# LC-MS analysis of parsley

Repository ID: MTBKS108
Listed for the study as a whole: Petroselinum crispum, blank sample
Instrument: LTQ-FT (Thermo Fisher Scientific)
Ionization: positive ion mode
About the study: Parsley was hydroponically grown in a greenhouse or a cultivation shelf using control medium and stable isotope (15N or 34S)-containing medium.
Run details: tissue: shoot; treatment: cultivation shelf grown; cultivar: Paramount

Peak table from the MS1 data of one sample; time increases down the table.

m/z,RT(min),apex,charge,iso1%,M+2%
637.118,14.80,2.8e4,-,-,-
307.079,14.86,9.8e4,-,-,-
580.210,14.86,6.6e4,-,-,-
964.828,14.86,5.9e4,-,-,-
843.096,14.86,5.8e4,-,-,-
673.222,14.86,3.8e4,-,-,-
368.589,14.86,3.7e4,-,-,-
409.019,14.94,1.1e5,-,-,-
437.972,14.94,8.8e4,-,-,-
614.306,14.94,8.2e4,-,-,-
420.102,14.94,4.9e4,-,-,-
615.125,14.94,4.5e4,-,-,-
316.056,14.94,3.7e4,-,-,-
631.115,14.94,2.2e4,-,-,-
438.980,14.99,1.3e5,-,-,-
402.087,14.99,8.6e4,-,-,-
193.034,14.99,6.0e4,-,-,-
609.224,14.99,5.5e4,-,-,-
612.130,14.99,4.6e4,-,-,-
724.145,14.99,3.5e4,-,-,-
590.075,14.99,2.4e4,-,-,-
628.150,15.04,6.8e4,-,-,-
516.125,15.04,6.2e4,-,-,-
401.128,15.04,5.8e4,-,-,-
823.138,15.04,5.0e4,-,-,-
204.086,15.04,4.8e4,-,-,-
145.049,15.04,4.4e4,-,-,-
809.145,15.04,3.7e4,-,-,-
615.040,15.04,3.5e4,-,-,-
924.752,15.04,3.4e4,-,-,-
645.081,15.04,3.0e4,-,-,-
418.155,15.09,1.8e5,1,18,-
646.067,15.09,1.1e5,-,-,-
732.193,15.09,9.2e4,2,74,-
620.161,15.09,8.5e4,2,45,-
355.087,15.09,7.0e4,-,-,-
253.128,15.09,5.9e4,-,-,-
614.743,15.09,5.1e4,-,-,-
747.089,15.09,4.1e4,-,-,-
695.155,15.09,3.7e4,-,-,-
423.114,15.09,3.5e4,-,-,-
617.112,15.13,2.0e5,-,-,-
517.717,15.13,5.6e4,-,-,-
637.128,15.13,4.9e4,-,-,-
740.226,15.13,4.4e4,-,-,-
428.087,15.20,4.2e4,-,-,-
825.217,15.20,3.2e4,-,-,-
325.113,15.24,1.2e5,1,26,-
436.122,15.24,9.7e4,2,41,-
589.068,15.24,9.1e4,-,-,-
552.176,15.24,8.1e4,-,-,-
483.111,15.24,3.9e4,-,-,-
613.696,15.24,3.6e4,-,-,-
483.724,15.24,3.5e4,-,-,-
636.684,15.24,3.1e4,-,-,-
603.147,15.24,3.1e4,-,-,-
383.081,15.24,2.8e4,-,-,-
967.413,15.30,4.3e4,-,-,-
428.136,15.30,3.2e4,-,-,-
324.089,15.30,2.2e4,-,-,-
439.084,15.35,2.2e5,1,18,-
647.185,15.35,2.6e4,-,-,-
445.091,15.35,2.2e4,-,-,-
633.181,15.41,6.4e4,-,-,-
962.245,15.41,5.4e4,-,-,-
843.101,15.41,4.9e4,-,-,-
607.183,15.41,3.8e4,-,-,-
637.122,15.41,3.6e4,-,-,-
539.171,15.41,3.4e4,-,-,-
425.089,15.41,3.4e4,-,-,-
270.155,15.41,3.0e4,-,-,-
915.210,15.41,2.7e4,-,-,-
365.104,15.41,2.2e4,-,-,-
662.135,15.45,5.7e4,-,-,-
525.192,15.45,4.1e4,-,-,-
1127.636,15.45,4.1e4,-,-,-
636.736,15.45,3.2e4,-,-,-
503.129,15.45,3.1e4,-,-,-
368.581,15.45,2.8e4,-,-,-
291.084,15.50,8.0e4,-,-,-
445.158,15.50,5.8e4,-,-,-
750.208,15.50,4.6e4,1,74,-
748.642,15.50,3.8e4,-,-,-
547.208,15.50,3.5e4,-,-,-
515.173,15.50,3.2e4,-,-,-
263.016,15.50,2.9e4,-,-,-
419.201,15.50,2.5e4,-,-,-
461.225,15.50,2.4e4,-,-,-
272.110,15.50,2.2e4,-,-,-
436.169,15.55,7.5e4,2,32,-
547.703,15.55,5.2e4,-,-,-
434.223,15.55,4.8e4,-,-,-
1124.119,15.55,4.0e4,-,-,-
428.181,15.55,3.7e4,-,-,-
231.084,15.55,3.1e4,-,-,-
340.109,15.61,1.8e5,2,27,-
533.223,15.61,7.9e4,2,50,-
644.262,15.61,4.5e4,-,-,-
637.268,15.61,4.4e4,-,-,-
471.115,15.61,3.8e4,-,-,-
